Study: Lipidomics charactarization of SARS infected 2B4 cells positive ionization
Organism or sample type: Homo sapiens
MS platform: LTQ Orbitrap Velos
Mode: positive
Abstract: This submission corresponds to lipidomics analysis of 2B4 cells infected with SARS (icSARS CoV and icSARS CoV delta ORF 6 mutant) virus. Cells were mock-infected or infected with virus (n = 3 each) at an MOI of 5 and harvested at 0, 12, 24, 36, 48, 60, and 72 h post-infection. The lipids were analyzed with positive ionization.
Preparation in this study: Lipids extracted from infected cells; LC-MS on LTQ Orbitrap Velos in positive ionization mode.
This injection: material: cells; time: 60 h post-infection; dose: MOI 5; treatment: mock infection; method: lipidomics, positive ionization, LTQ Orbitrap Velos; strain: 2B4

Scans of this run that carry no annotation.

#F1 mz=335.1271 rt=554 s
major (over 25%) | 241.032,317.136
minor (up to 25%) | 213.028,265.127,271.179,289.149,299.201,307.120

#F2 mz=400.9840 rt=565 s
major (over 25%) | 383.178
minor (up to 25%) | 119.045,301.176,318.963,345.069,355.225,365.185,368.957,382.225,385.915

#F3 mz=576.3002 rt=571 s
major (over 25%) | 541.278,558.285,559.260
minor (up to 25%) | 485.204,503.261,515.395,530.250,533.321,540.429,546.400

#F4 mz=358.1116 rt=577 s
major (over 25%) | 295.086,312.087,340.086
minor (up to 25%) | 133.022,147.010,148.996,269.103,277.075,294.086,341.095

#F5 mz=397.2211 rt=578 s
major (over 25%) | 185.031,379.164
minor (up to 25%) | 119.059,132.994,172.999,194.997,265.099,327.107,369.148,380.243

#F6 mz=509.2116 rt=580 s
major (over 25%) | 381.087,453.142,491.255,492.161
minor (up to 25%) | 424.144,463.268,474.167,481.339,490.313,509.213

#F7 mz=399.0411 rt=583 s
major (over 25%) | 119.057,173.030,371.042,381.209
minor (up to 25%) | 299.156,329.131,353.208,357.199,363.263,380.251

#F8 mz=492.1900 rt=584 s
major (over 25%) | 474.228,475.227,483.239
minor (up to 25%) | 135.037,398.254,429.140,446.184,457.252,475.932,483.861

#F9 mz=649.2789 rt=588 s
major (over 25%) | 195.101,260.088,302.099,340.151,358.162,412.172,440.166,454.183,482.177,512.187

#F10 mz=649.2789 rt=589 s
major (over 25%) | 512.213,514.260,530.224,558.194,576.176,614.308,632.348
minor (up to 25%) | 532.265,588.306,631.391

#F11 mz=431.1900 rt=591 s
major (over 25%) | 98.984,133.065,134.068,193.107
minor (up to 25%) | 119.085,135.080,158.964,165.112,311.294,413.076

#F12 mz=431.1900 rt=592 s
major (over 25%) | 279.079,280.084,281.082,413.165
minor (up to 25%) | 119.024,132.988,134.993,320.886,412.202,414.151

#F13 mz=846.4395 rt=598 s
major (over 25%) | 415.258,432.225,661.738
minor (up to 25%) | 527.087,765.501,810.738,811.652,827.563,828.460,829.562

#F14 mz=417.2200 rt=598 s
major (over 25%) | 119.085,120.089
minor (up to 25%) | 121.092

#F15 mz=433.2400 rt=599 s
major (over 25%) | 415.192,416.209
minor (up to 25%) | 135.014,136.036,299.165,320.929,322.976,363.246,387.173,397.270

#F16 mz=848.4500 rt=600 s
major (over 25%) | 417.226,649.611,662.898,663.572,747.615,785.375,813.460,830.381,831.394
minor (up to 25%) | 715.259

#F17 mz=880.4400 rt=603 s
major (over 25%) | 450.196,665.265,845.424,862.395
minor (up to 25%) | 449.207,450.851,665.870,695.539,836.499,863.456

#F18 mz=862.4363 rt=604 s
major (over 25%) | 651.548,677.560,695.434,827.400,844.382,845.360
minor (up to 25%) | 802.570,809.490,818.546,819.287

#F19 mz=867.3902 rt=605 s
major (over 25%) | 437.181,453.181
minor (up to 25%) | 585.538,607.580,682.655,807.473,832.436,849.390,850.425

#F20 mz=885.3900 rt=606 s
major (over 25%) | 453.168,454.159,455.170,625.509
minor (up to 25%) | 282.975,603.595,850.496,867.321,868.415

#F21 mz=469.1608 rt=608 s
major (over 25%) | 133.064,319.114
minor (up to 25%) | 151.075,169.047,279.122,297.132,321.130

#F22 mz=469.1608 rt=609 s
major (over 25%) | 319.092
minor (up to 25%) | 321.099,409.173,451.209

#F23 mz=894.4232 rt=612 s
major (over 25%) | 611.524,859.296,876.370,877.474
minor (up to 25%) | 572.288,612.535,652.501,709.556,793.337,841.442

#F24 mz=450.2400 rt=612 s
major (over 25%) | 113.059,114.063,133.064,134.068,195.136
minor (up to 25%) | 121.836,167.979,204.249,269.190,401.667

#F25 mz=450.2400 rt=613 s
major (over 25%) | 432.429,433.202
minor (up to 25%) | 298.180,299.066,380.259,383.213,394.117,404.268,415.269,431.416

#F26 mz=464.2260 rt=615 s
major (over 25%) | 353.108,429.216,446.257,447.227
minor (up to 25%) | 213.066,247.046,251.166,297.071,394.317,408.209

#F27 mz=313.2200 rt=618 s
major (over 25%) | 149.001,239.058,240.077,295.130,296.126
minor (up to 25%) | 182.998,184.022,257.083,268.153,278.136

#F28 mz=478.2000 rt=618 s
major (over 25%) | 119.012,120.015,415.184,432.186,460.169,461.199
minor (up to 25%) | 251.094,252.107,253.095,358.047

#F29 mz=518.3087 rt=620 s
major (over 25%) | 483.338,500.350,501.274
minor (up to 25%) | 184.018,424.175,462.296,465.189,472.232,488.462,499.469

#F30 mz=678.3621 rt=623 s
major (over 25%) | 661.403
minor (up to 25%) | 184.008,493.253,643.460,660.280

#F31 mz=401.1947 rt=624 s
major (over 25%) | 119.039,365.221,383.211
minor (up to 25%) | 133.018,151.006,215.031,233.059,265.054,331.176,347.161

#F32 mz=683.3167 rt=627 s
major (over 25%) | 648.337,665.324,666.416
minor (up to 25%) | 498.449,585.498,595.093,623.399,637.378,639.405,674.862

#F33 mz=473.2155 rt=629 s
major (over 25%) | 119.029,427.157,455.170,456.159
minor (up to 25%) | 337.147,399.254,413.257,417.165,429.143,443.186

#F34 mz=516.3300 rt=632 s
major (over 25%) | 481.335,498.281,499.279
minor (up to 25%) | 138.024,375.335,382.060,415.227,460.276,470.231,486.324

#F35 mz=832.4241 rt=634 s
major (over 25%) | 438.287,647.680,797.375,814.523,815.537
minor (up to 25%) | 295.219,355.061,699.306,745.534,789.479

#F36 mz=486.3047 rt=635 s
major (over 25%) | 451.250,468.249,469.254
minor (up to 25%) | 237.181,238.107,360.297,410.134,440.192,450.354,486.302

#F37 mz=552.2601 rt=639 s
major (over 25%) | 137.959,534.245
minor (up to 25%) | 119.991,415.200,479.182,516.208,517.247,535.283,543.535

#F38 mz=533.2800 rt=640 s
major (over 25%) | 119.018,132.985,235.076,236.088,307.057,308.054,398.163,412.148,413.160,515.268

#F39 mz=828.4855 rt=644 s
major (over 25%) | 629.558
minor (up to 25%) | 413.292,414.324,627.547,628.608,643.560,775.469,793.500,810.432,811.402

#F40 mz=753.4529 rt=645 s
major (over 25%) | 339.218,693.422,718.398,735.426,736.353
minor (up to 25%) | 293.137,393.326,697.375,707.376,723.384

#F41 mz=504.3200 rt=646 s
major (over 25%) | 469.237,487.284
minor (up to 25%) | 363.191,415.151,430.219,431.262,458.257,459.294,486.298,487.960

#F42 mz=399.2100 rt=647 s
major (over 25%) | 119.028,120.046,285.082
minor (up to 25%) | 121.035,265.090,299.105,329.108,353.198,363.183,381.184

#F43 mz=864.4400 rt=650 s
major (over 25%) | 653.664,679.656,846.467,847.556
minor (up to 25%) | 450.204,745.383,763.533,764.623,828.553,829.652

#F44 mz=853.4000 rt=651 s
major (over 25%) | 437.192,438.184,439.201,654.587
minor (up to 25%) | 423.148,653.577,668.634,793.629,835.587,836.482

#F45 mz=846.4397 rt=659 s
major (over 25%) | 415.280,432.286
minor (up to 25%) | 453.207,661.689,683.869,685.320,728.264,786.479,810.840,829.406

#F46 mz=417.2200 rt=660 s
major (over 25%) | 119.085,120.089
minor (up to 25%) | 121.092

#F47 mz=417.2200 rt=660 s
major (over 25%) | 119.053,120.036,297.096
minor (up to 25%) | 121.029,126.979,133.033,278.116,279.092,295.076,296.102

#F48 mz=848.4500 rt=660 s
major (over 25%) | 222.020,417.319,649.585,747.468,830.493,831.441
minor (up to 25%) | 415.200,416.302,663.759,813.498

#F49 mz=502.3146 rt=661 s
major (over 25%) | 485.295
minor (up to 25%) | 195.053,361.296,373.185,415.210,429.239,456.223,467.306,472.343,484.209

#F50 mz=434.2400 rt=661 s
major (over 25%) | 417.214
minor (up to 25%) | 209.173,210.045,266.193,300.140,323.118,359.149,399.276,403.165,416.251

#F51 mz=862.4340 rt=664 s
major (over 25%) | 651.543,677.687,827.382,844.421,845.528,847.666
minor (up to 25%) | 623.440,727.066,776.116,819.356

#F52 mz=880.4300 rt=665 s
major (over 25%) | 793.561,845.527,862.485
minor (up to 25%) | 695.589,823.413,824.451,844.000,844.706,852.468,863.489

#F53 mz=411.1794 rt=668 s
major (over 25%) | 133.018,243.057,261.064
minor (up to 25%) | 105.030,110.987,277.074,392.292,393.224,394.266

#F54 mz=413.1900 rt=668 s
major (over 25%) | 119.045,132.999,279.077,395.165
minor (up to 25%) | 128.988,173.015,199.077,215.001,245.064,263.085

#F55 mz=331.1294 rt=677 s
major (over 25%) | 174.978,231.032,275.056
minor (up to 25%) | 83.057,101.052,180.974,227.012,285.125,312.179,313.150

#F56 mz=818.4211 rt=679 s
major (over 25%) | 633.586,801.386
minor (up to 25%) | 607.662,619.541,631.647,632.636,703.469,783.474,800.443,818.432

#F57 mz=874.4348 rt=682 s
major (over 25%) | 559.353,689.553,741.271,773.484,787.512,839.352,856.489,857.436
minor (up to 25%) | 614.564,738.290

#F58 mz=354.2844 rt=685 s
major (over 25%) | 103.070,175.096,337.169

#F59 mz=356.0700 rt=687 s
major (over 25%) | 103.056,104.057,175.061,176.071,338.221
minor (up to 25%) | 177.050,266.950,267.955,337.225,339.200

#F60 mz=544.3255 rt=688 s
major (over 25%) | 403.246,526.240,527.243
minor (up to 25%) | 207.902,209.074,351.982,488.339,509.297,514.232,535.350

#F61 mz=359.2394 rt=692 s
major (over 25%) | 341.151
minor (up to 25%) | 271.084,285.091,299.127,303.097,313.134,321.202,323.168,331.195,342.137

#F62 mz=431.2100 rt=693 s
major (over 25%) | 357.152,385.174,413.159,414.130
minor (up to 25%) | 119.034,132.989,281.098,297.063,320.969,395.275

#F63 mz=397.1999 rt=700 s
major (over 25%) | 119.072
minor (up to 25%) | 133.028,229.085,247.094,263.094,277.088,379.209

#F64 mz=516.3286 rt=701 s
major (over 25%) | 443.266,499.323
minor (up to 25%) | 337.158,373.156,400.178,460.244,470.243,481.259,498.260,507.474

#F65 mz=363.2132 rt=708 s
major (over 25%) | 293.103,307.070,317.174,333.172,345.175
minor (up to 25%) | 195.080,249.108,259.133,263.056,335.123

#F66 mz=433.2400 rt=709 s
major (over 25%) | 415.178,416.194
minor (up to 25%) | 320.849,322.877,362.244,363.158,377.092,387.188,397.133,417.040

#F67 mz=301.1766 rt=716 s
major (over 25%) | 255.168,283.160
minor (up to 25%) | 241.139,245.093,257.159,259.119,265.142,269.053,273.148,282.291

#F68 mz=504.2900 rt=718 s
major (over 25%) | 111.044,129.054,135.080,267.137
minor (up to 25%) | 101.060,108.044,121.028,133.086,185.117,249.186

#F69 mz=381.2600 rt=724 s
major (over 25%) | 185.033,280.120,335.181,363.205
minor (up to 25%) | 279.119,281.116,325.116,345.178,349.206,364.180

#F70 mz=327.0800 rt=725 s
major (over 25%) | 253.168,271.105,281.129,291.195,309.167
minor (up to 25%) | 221.143,250.954,257.116,283.100,310.244

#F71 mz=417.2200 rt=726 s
major (over 25%) | 119.037,120.024,297.097,399.222
minor (up to 25%) | 121.016,126.989,133.053,279.079,296.093,400.222

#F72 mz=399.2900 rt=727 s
major (over 25%) | 119.039
minor (up to 25%) | 111.022,129.008,133.016,279.061,299.130,381.207

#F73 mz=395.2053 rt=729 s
major (over 25%) | 225.102
minor (up to 25%) | 155.069,245.076,255.062,261.091,321.181,349.225,377.223

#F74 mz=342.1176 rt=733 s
major (over 25%) | 97.025,98.025,115.988,133.024,151.021,265.090,323.189,324.168
minor (up to 25%) | 235.052,266.099

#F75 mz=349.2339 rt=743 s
major (over 25%) | 249.177,279.189
minor (up to 25%) | 319.257,321.271,331.252

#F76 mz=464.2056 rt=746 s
major (over 25%) | 446.214,447.174
minor (up to 25%) | 317.242,385.208,408.240,418.275,428.232,429.304,442.899,455.378

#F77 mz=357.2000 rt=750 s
major (over 25%) | 319.249,320.212
minor (up to 25%) | 286.148,287.140,321.196

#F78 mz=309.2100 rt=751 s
major (over 25%) | 221.085,253.114,277.130,291.231
minor (up to 25%) | 115.086,227.270,235.165,249.132,263.205,281.193

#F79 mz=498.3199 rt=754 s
major (over 25%) | 102.128
minor (up to 25%) | 106.049,119.085,221.144,313.273,421.165

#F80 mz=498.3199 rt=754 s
major (over 25%) | 421.215,480.304,481.293
minor (up to 25%) | 313.279,357.210,422.190,442.273,452.254,462.301,463.226

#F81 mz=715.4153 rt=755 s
major (over 25%) | 221.150,249.145,319.223
minor (up to 25%) | 135.079,179.067,184.073,267.155,482.309

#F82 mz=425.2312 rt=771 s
major (over 25%) | 119.037
minor (up to 25%) | 132.993,141.018,161.073,187.054,215.050,233.064,275.116,291.118,408.312

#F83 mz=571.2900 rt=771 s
major (over 25%) | 135.080,136.083
minor (up to 25%) | 137.086,173.096,174.099,285.148,286.151,287.154,326.182,327.185

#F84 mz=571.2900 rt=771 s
major (over 25%) | 135.031,136.044,285.117,286.128,287.125,325.175,326.162,327.165,328.182,329.185

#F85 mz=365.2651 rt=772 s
major (over 25%) | 221.150,249.145
minor (up to 25%) | 167.067,179.067,291.229,319.223

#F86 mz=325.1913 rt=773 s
major (over 25%) | 135.022,269.097
minor (up to 25%) | 173.055,293.112,307.168

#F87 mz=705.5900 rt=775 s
major (over 25%) | 184.013
minor (up to 25%) | 185.007,571.307,611.277,645.429,687.561,688.494

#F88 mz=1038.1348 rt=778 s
major (over 25%) | 141.069,185.059,197.070,233.026,261.090,800.150,864.110
minor (up to 25%) | 168.056,337.121,736.186

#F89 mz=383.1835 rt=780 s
major (over 25%) | 119.085
minor (up to 25%) | 133.064,232.133,233.150,269.127,283.124,313.116,347.219,365.211,383.183

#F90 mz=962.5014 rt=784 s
major (over 25%) | 493.273,777.407,945.380
minor (up to 25%) | 209.078,737.360,778.074

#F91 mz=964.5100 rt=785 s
major (over 25%) | 493.244,494.266,495.339,778.511,779.405,946.623,947.538
minor (up to 25%) | 777.636,929.588,932.539

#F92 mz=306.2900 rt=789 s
major (over 25%) | 306.290
minor (up to 25%) | 118.086,122.081,123.084,124.085,256.263,257.266,258.269,287.276,288.280

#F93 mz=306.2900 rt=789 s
major (over 25%) | 257.239,287.265
minor (up to 25%) | 122.037,123.037,256.250,258.242

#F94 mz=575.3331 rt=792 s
major (over 25%) | 299.121,557.318,558.330
minor (up to 25%) | 333.280,390.330,519.338,529.396,540.389,545.347,567.089

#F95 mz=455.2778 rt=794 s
major (over 25%) | 318.093,399.207
minor (up to 25%) | 249.098,343.157,381.311,385.243,399.925,409.247,419.291,437.263

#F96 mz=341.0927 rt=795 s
major (over 25%) | 173.069,284.118,285.126,323.186
minor (up to 25%) | 209.062,281.141,283.111,295.168,296.176,322.210

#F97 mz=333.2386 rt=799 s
major (over 25%) | 233.106,263.155,315.188
minor (up to 25%) | 277.140,287.176,291.158,297.201,303.192,305.159,314.269

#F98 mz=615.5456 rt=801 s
major (over 25%) | 312.257,433.329,479.245,585.238,597.225,598.355
minor (up to 25%) | 286.242,304.260,330.257,356.301

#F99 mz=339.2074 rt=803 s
major (over 25%) | 283.123
minor (up to 25%) | 239.078,265.179,269.087,277.138,279.120,295.142,303.190,321.176

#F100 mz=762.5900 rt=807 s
major (over 25%) | 184.003,184.987,577.523
minor (up to 25%) | 186.012,621.454,727.311,744.404,745.413
